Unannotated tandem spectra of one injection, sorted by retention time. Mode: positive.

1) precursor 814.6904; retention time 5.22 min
m/z 184.0737 | 999 / 814.6930 | 83 / 185.0765 | 56 / 344.2459 | 41 / 83.0849 | 39 / 357.1480 | 32 / 125.0003 | 30 / 502.6934 | 28 / 197.0830 | 26 / 429.2958 | 26 / 251.1398 | 25 / 673.0226 | 24 / 811.5847 | 23 / 672.8459 | 22 / 751.5843 | 22 / 425.1450 | 21 / 513.6643 | 21 / 220.9999 | 20

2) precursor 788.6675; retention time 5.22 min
m/z 184.0734 | 999 / 185.0778 | 134 / 195.1020 | 75 / 788.6681 | 73 / 600.9561 | 62 / 542.2773 | 61 / 666.3316 | 59 / 539.2213 | 54 / 303.1164 | 53 / 455.2345 | 53 / 407.1555 | 51 / 680.3102 | 51 / 353.2726 | 50 / 389.2108 | 50 / 231.0933 | 48 / 346.0102 | 48 / 362.2747 | 48 / 616.3245 | 48 / 785.6841 | 47 / 186.0601 | 44 / 284.8141 | 42 / 438.2168 | 40

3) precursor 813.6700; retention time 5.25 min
m/z 184.0739 | 999 / 185.0783 | 66 / 125.0026 | 37 / 184.1143 | 34 / 326.2051 | 32 / 184.0363 | 29 / 581.8113 | 29 / 732.4023 | 26 / 492.6996 | 26 / 751.5627 | 26 / 389.4650 | 25 / 801.0702 | 24 / 356.7557 | 22 / 170.9944 | 21 / 417.8693 | 20

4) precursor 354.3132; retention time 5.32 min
m/z 331.3018 | 999 / 354.3171 | 585 / 313.2874 | 445 / 332.3110 | 217 / 113.0781 | 206 / 349.3137 | 154 / 315.3017 | 149 / 147.0934 | 122 / 295.2849 | 118 / 107.0490 | 113 / 293.1872 | 104 / 317.2817 | 104 / 163.9088 | 102 / 131.0914 | 99 / 154.1025 | 93 / 314.3099 | 90 / 209.2280 | 88 / 77.0068 | 86 / 255.0848 | 86 / 117.0602 | 84 / 329.2932 | 81 / 338.3546 | 81

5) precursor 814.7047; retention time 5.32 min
m/z 184.0732 | 999 / 185.0743 | 55 / 186.0761 | 36 / 507.5959 | 26 / 795.6372 | 22 / 511.2881 | 21

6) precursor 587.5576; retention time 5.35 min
m/z 393.3247 | 999 / 550.3473 | 844 / 377.7400 | 821 / 585.3848 | 755 / 214.0558 | 733 / 307.1395 | 733 / 473.3846 | 733 / 553.2303 | 733 / 573.1802 | 710 / 123.1145 | 688 / 376.3201 | 666 / 289.1063 | 644 / 557.0602 | 622 / 431.2068 | 577 / 491.7818 | 577 / 417.3104 | 555 / 195.9967 | 533 / 564.1930 | 533 / 451.7173 | 511 / 562.1979 | 511 / 546.6541 | 444 / 238.9435 | 422

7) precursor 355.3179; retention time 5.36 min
m/z 331.3022 | 999 / 313.2939 | 429 / 147.0836 | 162 / 127.0961 | 156 / 95.0159 | 154 / 90.0467 | 125 / 185.1559 | 122 / 333.3041 | 114 / 125.1328 | 109 / 281.1896 | 109 / 141.1098 | 106 / 332.3076 | 106 / 89.0419 | 103 / 84.0892 | 101 / 113.0777 | 101 / 156.1153 | 101 / 117.0728 | 93 / 219.8694 | 93 / 333.8009 | 93 / 99.0418 | 90 / 351.3218 | 90 / 99.0629 | 87

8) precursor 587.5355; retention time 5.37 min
m/z 248.8845 | 999 / 184.0751 | 952 / 436.3034 | 833 / 167.0359 | 785 / 585.4283 | 785 / 146.9059 | 738 / 247.1676 | 714 / 421.2339 | 690 / 432.2970 | 666 / 524.9081 | 666 / 362.3142 | 642 / 524.1342 | 642 / 517.0315 | 595 / 570.4055 | 595 / 403.3516 | 547 / 571.0921 | 523 / 350.3109 | 428 / 543.1213 | 404

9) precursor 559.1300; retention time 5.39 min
m/z 559.1306 | 999 / 557.3903 | 121 / 301.2025 | 98 / 303.2383 | 94 / 375.0797 | 92 / 302.8272 | 89 / 190.1383 | 83 / 479.2794 | 83 / 357.0707 | 79 / 387.1929 | 75 / 267.9954 | 68 / 209.0077 | 66 / 475.0791 | 66 / 428.8039 | 64 / 556.4304 | 64 / 355.0729 | 62 / 235.1259 | 60 / 322.8986 | 60 / 371.0855 | 60 / 223.0583 | 57 / 556.3748 | 57 / 271.2412 | 55

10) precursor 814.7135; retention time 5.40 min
m/z 184.0744 | 999 / 185.0760 | 78 / 811.6919 | 35 / 811.7280 | 26 / 126.0078 | 25 / 437.2046 | 24 / 547.2686 | 24 / 751.5869 | 24 / 769.8735 | 24 / 186.0733 | 23 / 287.9124 | 23 / 295.1463 | 23 / 361.8328 | 22 / 587.3636 | 22 / 404.1733 | 21 / 313.0684 | 20 / 567.2670 | 20

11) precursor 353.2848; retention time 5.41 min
m/z 313.2895 | 999 / 331.3049 | 821 / 351.2564 | 534 / 349.1920 | 476 / 75.0276 | 403 / 253.2920 | 377 / 177.0053 | 356 / 117.0742 | 335 / 295.2829 | 308 / 173.0099 | 303 / 191.1856 | 261 / 115.0585 | 246 / 331.1803 | 230 / 158.9976 | 225 / 141.1076 | 214 / 155.0473 | 209 / 265.1559 | 209 / 189.0070 | 204 / 147.0838 | 199 / 257.9882 | 199 / 202.0203 | 193 / 178.8756 | 188

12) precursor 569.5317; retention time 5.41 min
m/z 569.5324 | 999 / 551.5237 | 67 / 566.5643 | 37 / 310.3094 | 27 / 401.1389 | 25 / 552.5230 | 24 / 299.2369 | 21 / 117.0394 | 21 / 328.3415 | 14 / 553.5482 | 14 / 343.2382 | 14 / 567.3363 | 12 / 367.1970 | 12 / 331.2987 | 11 / 557.9570 | 11 / 137.0972 | 11 / 310.1250 | 11 / 335.2607 | 10 / 504.6793 | 10 / 553.5072 | 10 / 491.4385 | 9 / 295.2844 | 9

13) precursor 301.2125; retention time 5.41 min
m/z 301.2129 | 999 / 258.2531 | 192 / 276.2674 | 74 / 259.2545 | 59 / 240.2557 | 38 / 121.0986 | 36 / 239.2306 | 35 / 135.9715 | 33 / 245.0601 | 29 / 135.1182 | 27 / 250.8977 | 25 / 299.3164 | 25 / 162.9068 | 24 / 178.1531 | 24 / 277.2652 | 24 / 299.1418 | 23 / 275.2458 | 22 / 238.2250 | 21 / 195.1035 | 20 / 212.8596 | 20 / 258.1940 | 17 / 184.8862 | 15

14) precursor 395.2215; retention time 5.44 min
m/z 331.1779 | 999 / 351.1881 | 897 / 349.1870 | 815 / 313.1708 | 648 / 372.2011 | 494 / 367.1962 | 473 / 170.9939 | 427 / 354.1908 | 377 / 189.0059 | 327 / 315.1714 | 307 / 173.0118 | 272 / 332.1893 | 260 / 156.9842 | 251 / 199.0004 | 237 / 177.0093 | 234 / 160.9912 | 219 / 158.9959 | 199 / 350.1916 | 196 / 184.9831 | 190 / 211.0760 | 172 / 393.2979 | 166 / 200.9996 | 164

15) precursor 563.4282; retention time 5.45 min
m/z 563.4341 | 999 / 339.2523 | 536 / 310.3126 | 359 / 561.4109 | 359 / 282.2834 | 275 / 247.1622 | 144 / 533.3740 | 111 / 560.5250 | 104 / 327.3506 | 97 / 560.6312 | 95 / 413.1814 | 91 / 561.5792 | 91 / 190.8748 | 84 / 184.0741 | 82 / 299.3013 | 82 / 435.3143 | 77 / 482.0760 | 75 / 311.3145 | 71 / 560.3003 | 71 / 140.0712 | 66 / 265.0146 | 66 / 314.8797 | 64

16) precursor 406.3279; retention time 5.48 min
m/z 406.3277 | 999 / 360.3155 | 175 / 184.0766 | 131 / 404.2081 | 97 / 318.8051 | 74 / 221.1709 | 68 / 262.2138 | 68 / 81.0192 | 66 / 202.9950 | 66 / 250.1758 | 66 / 181.9630 | 64 / 404.2882 | 64 / 352.8369 | 60 / 354.1430 | 60 / 298.0279 | 58 / 347.2949 | 58 / 132.9906 | 56 / 156.1395 | 54 / 125.0612 | 52 / 238.8833 | 50 / 388.8500 | 50 / 366.1978 | 44

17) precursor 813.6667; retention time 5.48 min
m/z 184.0748 | 999 / 185.0757 | 58 / 811.6324 | 27 / 275.0830 | 25 / 151.0547 | 22 / 810.6627 | 22 / 809.6426 | 21

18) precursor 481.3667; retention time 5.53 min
m/z 481.3656 | 999 / 479.3711 | 87 / 359.1718 | 71 / 97.0281 | 67 / 225.1071 | 65 / 94.9396 | 63 / 397.1844 | 61 / 456.6644 | 61 / 403.2322 | 55 / 306.3800 | 49 / 401.0477 | 41 / 382.3228 | 36 / 434.9845 | 36

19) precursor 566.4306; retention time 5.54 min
m/z 387.2776 | 999 / 282.2787 | 488 / 281.2934 | 355 / 310.3050 | 332 / 388.7761 | 322 / 387.7784 | 312 / 388.2736 | 293 / 435.2443 | 215 / 311.3196 | 205 / 341.3019 | 205 / 563.4294 | 205 / 489.2649 | 199 / 389.2775 | 195 / 300.3210 | 189 / 433.2467 | 182 / 415.2383 | 166 / 267.2676 | 156 / 378.7608 | 150 / 552.4346 | 150 / 309.3274 | 143 / 327.3380 | 137 / 381.7619 | 130

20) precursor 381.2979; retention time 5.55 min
m/z 381.3007 | 999 / 338.3381 | 112 / 229.9787 | 107 / 379.2834 | 73 / 258.8608 | 55 / 363.2932 | 49 / 184.8699 | 47 / 281.2216 | 42 / 182.0438 | 37 / 379.3465 | 32 / 379.2448 | 31 / 316.2284 | 29 / 338.1638 | 29 / 158.9596 | 26

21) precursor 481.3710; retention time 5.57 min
m/z 481.3658 | 999 / 457.2269 | 123 / 479.3525 | 123 / 479.2993 | 113 / 221.9940 | 92 / 461.3998 | 72 / 285.8138 | 60 / 166.9904 | 58 / 465.4290 | 58 / 80.9501 | 55 / 184.8900 | 53 / 123.1163 | 48 / 479.0668 | 48 / 479.8674 | 48 / 357.2173 | 41 / 452.0301 | 41 / 449.3903 | 39

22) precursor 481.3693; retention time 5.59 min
m/z 481.3713 | 999 / 479.2214 | 74 / 145.9059 | 67 / 216.9259 | 60 / 423.2243 | 49 / 370.9990 | 48 / 221.1125 | 47 / 146.9374 | 43 / 223.1304 | 43 / 476.7224 | 39 / 82.9439 | 37 / 80.9535 | 36 / 268.8270 | 35 / 382.3233 | 35 / 415.7765 | 35 / 295.1126 | 33 / 467.4080 | 33 / 479.2542 | 33 / 294.7888 | 29 / 309.7896 | 29 / 322.2752 | 28 / 475.2910 | 27

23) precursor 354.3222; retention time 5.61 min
m/z 331.3044 | 999 / 313.2945 | 421 / 332.3138 | 345 / 354.3209 | 312 / 349.3154 | 304 / 131.0901 | 231 / 295.2882 | 216 / 314.2999 | 164 / 127.0997 | 117 / 89.0425 | 111 / 117.0789 | 111 / 125.0206 | 108 / 308.0335 | 108 / 75.0253 | 102 / 93.0355 | 99 / 77.0064 | 96 / 115.9642 | 96 / 316.7539 | 93 / 331.2279 | 93 / 334.2961 | 93 / 118.9749 | 91 / 122.0541 | 91

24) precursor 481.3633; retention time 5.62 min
m/z 481.3669 | 999 / 415.2113 | 51 / 190.9104 | 50 / 479.3791 | 50 / 179.1423 | 45 / 183.9858 | 43 / 159.0907 | 41 / 461.2872 | 41 / 464.4273 | 41 / 124.1232 | 38 / 148.9352 | 35 / 317.2435 | 35 / 462.1676 | 35 / 241.0679 | 34 / 383.7514 | 32 / 479.3135 | 32

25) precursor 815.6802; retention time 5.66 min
m/z 184.0745 | 999 / 813.6828 | 171 / 185.0783 | 95 / 612.9774 | 30 / 476.1954 | 26 / 368.9564 | 22

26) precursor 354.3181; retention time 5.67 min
m/z 331.3072 | 999 / 332.3069 | 540 / 131.0892 | 475 / 354.3216 | 440 / 313.2936 | 276 / 113.0765 | 254 / 314.3032 | 186 / 99.0645 | 149 / 181.1965 | 143 / 230.1476 | 140 / 296.2853 | 130 / 349.3033 | 121 / 95.0178 | 118 / 77.0060 | 115 / 285.2543 | 115 / 161.1331 | 105 / 111.0614 | 102 / 117.0713 | 102 / 145.9936 | 102 / 313.2061 | 93 / 167.0845 | 90 / 147.0618 | 87

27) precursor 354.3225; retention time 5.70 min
m/z 331.3008 | 999 / 77.0066 | 271 / 314.2953 | 196 / 313.2917 | 164 / 147.0854 | 156 / 131.0884 | 154 / 126.1386 | 125 / 349.3083 | 99 / 100.0626 | 86 / 75.0271 | 83 / 101.0416 | 81 / 129.0721 | 78 / 315.2940 | 73 / 113.0261 | 70 / 311.2781 | 70 / 351.3139 | 70 / 307.2767 | 65

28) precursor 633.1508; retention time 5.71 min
m/z 633.1516 | 999 / 373.0987 | 75 / 223.0653 | 48 / 299.0609 | 37 / 371.1027 | 34 / 372.1041 | 27 / 628.7341 | 27 / 429.0776 | 24 / 275.7168 | 23 / 297.0737 | 22 / 357.0700 | 22 / 385.7579 | 22 / 358.0698 | 21 / 359.0728 | 21 / 374.0915 | 21 / 630.5938 | 21 / 586.7388 | 19 / 631.4823 | 19 / 345.8586 | 18 / 282.2449 | 17 / 447.1196 | 17 / 576.5812 | 17

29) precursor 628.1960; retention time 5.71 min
m/z 371.0978 | 999 / 355.0676 | 651 / 356.0733 | 639 / 372.1037 | 413 / 281.0499 | 271 / 297.0819 | 268 / 373.1027 | 233 / 357.0763 | 230 / 445.1238 | 224 / 149.0465 | 209 / 299.0651 | 195 / 266.9928 | 165 / 298.0822 | 159 / 301.0593 | 147 / 447.1130 | 147 / 430.0943 | 141 / 551.3149 | 136 / 221.0846 | 130 / 283.0340 | 127 / 223.0643 | 121 / 225.8875 | 115 / 426.3129 | 115

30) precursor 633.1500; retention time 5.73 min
m/z 633.1494 | 999 / 372.1053 | 192 / 356.0721 | 156 / 357.0634 | 130 / 223.0655 | 102 / 297.0833 | 102 / 374.0926 | 95 / 332.1072 | 86 / 225.0684 | 84 / 300.0599 | 81 / 417.0905 | 78 / 631.5279 | 72 / 224.0682 | 68 / 631.4660 | 68 / 301.0683 | 65 / 373.0948 | 65 / 631.3607 | 64 / 311.3080 | 60 / 228.0424 | 54 / 343.0945 | 52 / 631.3309 | 52 / 243.0729 | 51

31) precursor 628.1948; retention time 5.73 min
m/z 371.1034 | 999 / 223.0638 | 811 / 331.1019 | 802 / 355.0673 | 636 / 356.0745 | 296 / 372.1021 | 293 / 357.0693 | 267 / 445.1207 | 229 / 225.0578 | 207 / 429.0973 | 191 / 332.1075 | 178 / 299.0631 | 165 / 226.0427 | 162 / 281.0491 | 156 / 285.0043 | 156 / 343.0647 | 150 / 359.0182 | 150 / 122.0163 | 146 / 430.1924 | 137 / 369.1467 | 134 / 250.0795 | 130 / 297.0853 | 130

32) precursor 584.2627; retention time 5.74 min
m/z 299.1398 | 999 / 584.2629 | 507 / 286.1317 | 235 / 300.1434 | 185 / 297.1234 | 88 / 287.1360 | 49 / 582.2507 | 35 / 301.1485 | 24 / 271.1445 | 21

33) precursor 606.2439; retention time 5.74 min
m/z 309.1208 | 999 / 606.2416 | 704 / 321.1207 | 291 / 310.1234 | 173 / 277.1307 | 140 / 308.1161 | 113 / 322.1232 | 95 / 275.1179 | 69 / 263.1146 | 62 / 307.1056 | 56 / 533.2231 | 52 / 264.1202 | 47 / 291.1115 | 46 / 323.1062 | 45 / 547.2268 | 41 / 534.2238 | 41 / 562.2642 | 37 / 278.1340 | 37 / 292.1118 | 33 / 561.2508 | 30 / 311.1252 | 27 / 276.1212 | 25

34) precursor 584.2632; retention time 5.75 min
m/z 299.1404 | 999 / 584.2633 | 485 / 300.1440 | 185 / 286.1322 | 185 / 297.1245 | 58 / 287.1357 | 40 / 582.2473 | 31 / 301.1467 | 22

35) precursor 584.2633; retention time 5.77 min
m/z 299.1397 | 999 / 584.2628 | 404 / 286.1318 | 218 / 300.1434 | 195 / 297.1246 | 45 / 287.1356 | 44 / 227.1183 | 25

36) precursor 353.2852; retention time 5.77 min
m/z 353.2820 | 999 / 147.0938 | 117 / 113.0768 | 102 / 100.0610 | 100 / 221.1882 | 93 / 167.9640 | 84 / 77.0061 | 82 / 249.1378 | 80 / 123.1178 | 73 / 330.1512 | 69 / 117.0763 | 64 / 263.1982 | 62 / 109.0238 | 60 / 267.9995 | 60 / 351.2377 | 60 / 308.8947 | 55 / 205.1539 | 53 / 135.0853 | 49 / 332.3067 | 44 / 331.3015 | 42

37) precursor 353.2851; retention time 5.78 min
m/z 353.2827 | 999 / 331.3027 | 340 / 332.3076 | 90 / 349.3137 | 80 / 114.0787 | 58 / 111.0595 | 57 / 295.1720 | 53 / 331.2160 | 49 / 127.0817 | 48 / 313.2885 | 48 / 351.2607 | 44 / 337.3499 | 43 / 141.1601 | 40 / 89.0408 | 39 / 101.0421 | 35 / 239.1237 | 35 / 181.0841 | 31 / 241.7478 | 31 / 351.3139 | 30 / 293.0930 | 24 / 151.0787 | 23

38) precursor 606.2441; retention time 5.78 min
m/z 606.2444 | 999 / 309.1224 | 657 / 310.1247 | 212 / 533.2178 | 160 / 321.1264 | 155 / 308.1168 | 125 / 322.1252 | 78 / 561.2499 | 77 / 603.2305 | 74 / 277.1299 | 73 / 291.1144 | 68 / 307.1114 | 61 / 604.2315 | 48 / 548.2384 | 46 / 560.2356 | 44 / 311.1203 | 40 / 534.2256 | 34 / 323.2318 | 32 / 263.1173 | 32 / 275.1151 | 32 / 591.3613 | 32 / 603.3114 | 32

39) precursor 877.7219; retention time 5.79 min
m/z 877.7222 | 999 / 523.1124 | 53 / 255.1125 | 51 / 468.1778 | 45 / 814.1611 | 45 / 874.6814 | 45 / 187.9056 | 44 / 523.6782 | 43 / 687.0832 | 43 / 238.1131 | 41 / 198.9044 | 39 / 476.1869 | 39 / 699.2369 | 39 / 875.7153 | 39 / 542.6301 | 35 / 752.5470 | 35 / 787.9247 | 35 / 796.2630 | 35 / 321.2653 | 33 / 471.3712 | 33 / 544.1154 | 33 / 738.4924 | 33

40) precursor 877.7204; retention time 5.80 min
m/z 877.7211 | 999 / 537.2859 | 83 / 875.4933 | 75 / 597.4846 | 70 / 475.2221 | 63 / 523.1622 | 60 / 629.2309 | 60 / 875.6804 | 60 / 755.6073 | 58 / 305.2478 | 56 / 452.2052 | 56 / 476.1958 | 53 / 575.5149 | 53 / 591.2377 | 53 / 329.2375 | 45 / 364.2113 | 43 / 621.4765 | 43 / 352.8090 | 41 / 461.1468 | 41 / 538.4913 | 41 / 746.3218 | 41 / 452.7423 | 40

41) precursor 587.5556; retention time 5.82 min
m/z 299.1399 | 999 / 300.1425 | 180 / 587.5522 | 109 / 585.2700 | 67 / 584.2604 | 54 / 286.1295 | 33 / 271.1422 | 32 / 301.1490 | 32

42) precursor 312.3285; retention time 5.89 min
m/z 312.3287 | 999 / 308.8971 | 152 / 82.9437 | 108 / 195.1345 | 85 / 146.0669 | 82 / 237.1086 | 73 / 253.0754 | 73 / 264.8866 | 47

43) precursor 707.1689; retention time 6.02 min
m/z 707.1681 | 999 / 373.0992 | 58 / 223.0665 | 41 / 431.0703 | 40 / 705.4805 | 37 / 447.1189 | 36 / 267.0013 | 35 / 371.1049 | 33 / 359.0684 | 32 / 700.3135 | 31 / 254.8208 | 30 / 557.1903 | 30 / 159.1161 | 28 / 299.0612 | 27 / 448.1135 | 27 / 544.1100 | 27 / 349.7965 | 26 / 357.0669 | 26 / 358.9688 | 25 / 259.9579 | 23 / 342.7774 | 23 / 413.1991 | 23

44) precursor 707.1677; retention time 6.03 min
m/z 707.1683 | 999 / 225.0612 | 61 / 223.0626 | 49 / 299.0633 | 40 / 190.9082 | 36 / 283.0481 | 34 / 544.7015 | 30 / 224.0664 | 29 / 448.1185 | 27 / 355.0678 | 23 / 356.0858 | 23 / 294.1092 | 23 / 431.1178 | 23 / 705.3796 | 21 / 277.0623 | 21 / 177.0679 | 20 / 662.5348 | 20 / 256.8879 | 19 / 346.9669 | 19 / 371.1032 | 19 / 395.1666 | 19 / 376.7805 | 18

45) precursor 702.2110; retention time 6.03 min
m/z 355.0684 | 999 / 371.1036 | 606 / 223.0666 | 459 / 356.0706 | 389 / 267.0004 | 368 / 225.0396 | 350 / 430.0923 | 347 / 357.0711 | 333 / 429.1057 | 284 / 446.1200 | 256 / 372.0988 | 252 / 281.0512 | 221 / 360.0314 | 214 / 445.1215 | 179 / 301.0588 | 165 / 284.8132 | 161 / 171.0995 | 158 / 373.0852 | 158 / 206.8982 | 154 / 299.0645 | 144 / 410.7466 | 144 / 359.0276 | 140

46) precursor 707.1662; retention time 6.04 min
m/z 707.1702 | 999 / 372.1028 | 72 / 373.0952 | 70 / 371.1018 | 62 / 299.0735 | 56 / 357.0750 | 54 / 360.0217 | 44 / 355.0717 | 42 / 446.7985 | 41 / 404.9633 | 39 / 299.0397 | 38 / 552.6686 | 36 / 369.7928 | 35 / 705.5583 | 35 / 190.8923 | 34 / 474.1553 | 34 / 591.4127 | 34 / 312.9775 | 33 / 370.7384 | 33 / 593.9858 | 33 / 681.1075 | 33 / 149.0476 | 32

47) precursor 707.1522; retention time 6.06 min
m/z 190.9032 | 999 / 371.1039 | 735 / 446.1343 | 724 / 298.0764 | 593 / 199.1496 | 516 / 311.9321 | 461 / 477.3153 | 461 / 313.0461 | 417 / 691.4249 | 417 / 373.1027 | 406 / 280.8885 | 395 / 367.8614 | 384 / 108.0906 | 373 / 478.1214 | 373 / 283.0565 | 362 / 345.1810 | 362 / 307.1538 | 351 / 359.2287 | 351 / 445.1230 | 351 / 705.4993 | 351 / 355.0838 | 340 / 352.7939 | 329

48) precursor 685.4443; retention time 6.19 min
m/z 685.4367 | 999 / 354.2727 | 108 / 519.2402 | 106 / 284.8210 | 104 / 200.8796 | 94 / 217.9141 | 94 / 265.1102 | 94 / 426.2262 | 83 / 462.6732 | 83 / 200.8585 | 78 / 316.1027 | 78 / 520.6544 | 76 / 545.2803 | 74 / 182.8922 | 71 / 419.7172 | 71 / 316.8951 | 69 / 640.2733 | 69 / 190.9064 | 67 / 486.2602 | 62 / 664.9039 | 62 / 371.1668 | 60 / 441.7488 | 60

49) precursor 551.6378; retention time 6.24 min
m/z 551.6343 | 999 / 298.3473 | 238 / 286.8864 | 199 / 536.5112 | 191 / 445.1208 | 183 / 164.9218 | 179 / 283.0186 | 160 / 281.2797 | 156 / 169.0498 | 152 / 385.7450 | 137 / 412.7573 | 137 / 282.2768 | 129 / 285.0105 | 129 / 190.9063 | 125 / 212.8175 | 125 / 297.2676 | 125 / 320.8199 | 125 / 297.1337 | 121 / 315.2946 | 113 / 368.8767 | 113 / 332.3735 | 109 / 384.1562 | 105

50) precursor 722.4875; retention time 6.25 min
m/z 685.4379 | 999 / 686.4422 | 639 / 663.4541 | 152 / 664.4512 | 94 / 80.9467 | 89 / 575.9189 | 86 / 607.3930 | 72 / 495.2599 | 68 / 619.3072 | 68 / 609.3956 | 61 / 288.2784 | 54 / 685.3191 | 49 / 200.9505 | 48 / 369.8004 | 48 / 341.3023 | 46 / 498.3670 | 45 / 216.9230 | 44 / 685.7934 | 44 / 177.1650 | 43 / 358.7581 | 43 / 665.4635 | 43 / 383.3068 | 40

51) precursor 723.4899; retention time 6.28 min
m/z 685.4359 | 999 / 686.4370 | 350 / 663.4581 | 140 / 664.4569 | 73 / 687.4402 | 57 / 495.2704 | 51 / 607.3856 | 49 / 551.3275 | 29 / 608.3857 | 29 / 665.4615 | 25 / 703.4513 | 24 / 284.8185 | 23 / 720.6105 | 22

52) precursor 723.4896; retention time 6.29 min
m/z 685.4342 | 999 / 686.4405 | 368 / 663.4545 | 114 / 607.3926 | 68 / 551.3307 | 54 / 664.4575 | 50 / 687.4432 | 50 / 608.3860 | 42 / 495.2643 | 41 / 685.3580 | 31 / 552.3354 | 28 / 383.1363 | 24 / 439.1976 | 22

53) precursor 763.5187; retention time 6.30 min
m/z 101.0719 | 999 / 98.0692 | 134 / 761.2880 | 104 / 184.0744 | 99 / 314.0709 | 96 / 258.8908 | 93 / 533.4584 | 90 / 707.0673 | 90 / 761.4921 | 90 / 456.9933 | 85 / 444.7807 | 82 / 552.6340 | 82 / 665.3571 | 82 / 760.5847 | 82 / 315.0703 | 79 / 636.3088 | 77 / 226.9521 | 74 / 90.9762 | 68 / 206.8929 | 68 / 358.7503 | 68 / 570.6398 | 68 / 761.4485 | 68

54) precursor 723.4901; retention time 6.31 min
m/z 685.4347 | 999 / 686.4370 | 347 / 663.4470 | 106 / 607.3948 | 104 / 664.4561 | 46 / 495.2672 | 40 / 551.3326 | 36 / 687.4440 | 35 / 685.3329 | 22

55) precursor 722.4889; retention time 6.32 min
m/z 685.4363 | 999 / 686.4385 | 264 / 663.4548 | 155 / 607.3969 | 90 / 551.3239 | 66 / 664.4515 | 60 / 439.2065 | 54 / 284.8196 | 44 / 495.2635 | 35 / 496.2760 | 25 / 552.3342 | 22 / 685.3506 | 22 / 687.4554 | 20

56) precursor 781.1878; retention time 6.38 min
m/z 781.1902 | 999 / 355.0622 | 121 / 281.0532 | 102 / 371.1102 | 99 / 374.1017 | 91 / 223.0665 | 86 / 446.1321 | 79 / 356.0671 | 74 / 357.0616 | 71 / 360.0205 | 60 / 431.0900 | 60 / 342.7736 | 59 / 124.0889 | 55 / 359.0258 | 54 / 225.0446 | 47 / 299.0025 | 45 / 453.7353 | 45 / 297.0856 | 44 / 417.0304 | 43 / 239.0992 | 42 / 575.7466 | 42 / 286.8336 | 41

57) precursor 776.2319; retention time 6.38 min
m/z 371.1000 | 999 / 355.0737 | 417 / 299.0606 | 382 / 445.1253 | 249 / 356.0717 | 234 / 223.0651 | 232 / 281.0473 | 217 / 430.0970 | 180 / 297.0830 | 178 / 429.0823 | 165 / 282.0522 | 155 / 446.1144 | 145 / 207.0325 | 143 / 266.9967 | 138 / 341.0235 | 131 / 372.1034 | 128 / 415.0403 | 128 / 359.0299 | 126 / 140.0687 | 123 / 357.0757 | 121 / 373.1115 | 118 / 224.0645 | 109

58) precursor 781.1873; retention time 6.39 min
m/z 781.1843 | 999 / 357.0686 | 89 / 447.1235 | 71 / 359.0298 | 63 / 429.0908 | 63 / 446.1245 | 60 / 356.0739 | 59 / 373.1024 | 45 / 663.4554 | 41 / 300.0559 | 39 / 224.0708 | 37 / 297.1357 | 37 / 285.0426 | 36 / 372.1023 | 36 / 402.7281 | 32 / 757.3802 | 31 / 114.0640 | 30 / 187.9971 | 29 / 355.0824 | 29 / 675.6321 | 29 / 151.0441 | 29 / 223.0581 | 29

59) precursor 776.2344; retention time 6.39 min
m/z 371.0990 | 999 / 355.0700 | 857 / 356.0751 | 651 / 281.0497 | 437 / 223.0652 | 423 / 299.0633 | 380 / 505.1199 | 316 / 372.0973 | 299 / 300.0758 | 284 / 445.1121 | 252 / 297.0886 | 224 / 341.0182 | 210 / 301.0556 | 181 / 282.0507 | 178 / 773.9138 | 174 / 357.0699 | 171 / 184.8859 | 153 / 107.9689 | 146 / 326.9781 | 146 / 339.0382 | 142 / 446.1231 | 142 / 430.0883 | 135

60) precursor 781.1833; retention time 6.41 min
m/z 781.1852 | 999 / 372.1004 | 159 / 357.0661 | 150 / 355.0699 | 137 / 124.0894 | 132 / 373.1106 | 105 / 184.0717 | 83 / 225.0400 | 82 / 505.1029 | 79 / 356.0668 | 76 / 526.6797 | 74 / 299.0614 | 69 / 430.0901 | 67 / 300.8191 | 66 / 301.0554 | 63 / 223.0606 | 60 / 371.1021 | 59 / 190.9033 | 54 / 243.9343 | 53 / 295.0378 | 50 / 360.0321 | 50 / 361.0178 | 50

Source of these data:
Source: Homo sapiens
Instrument: maXis
Data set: DrugMetabolism
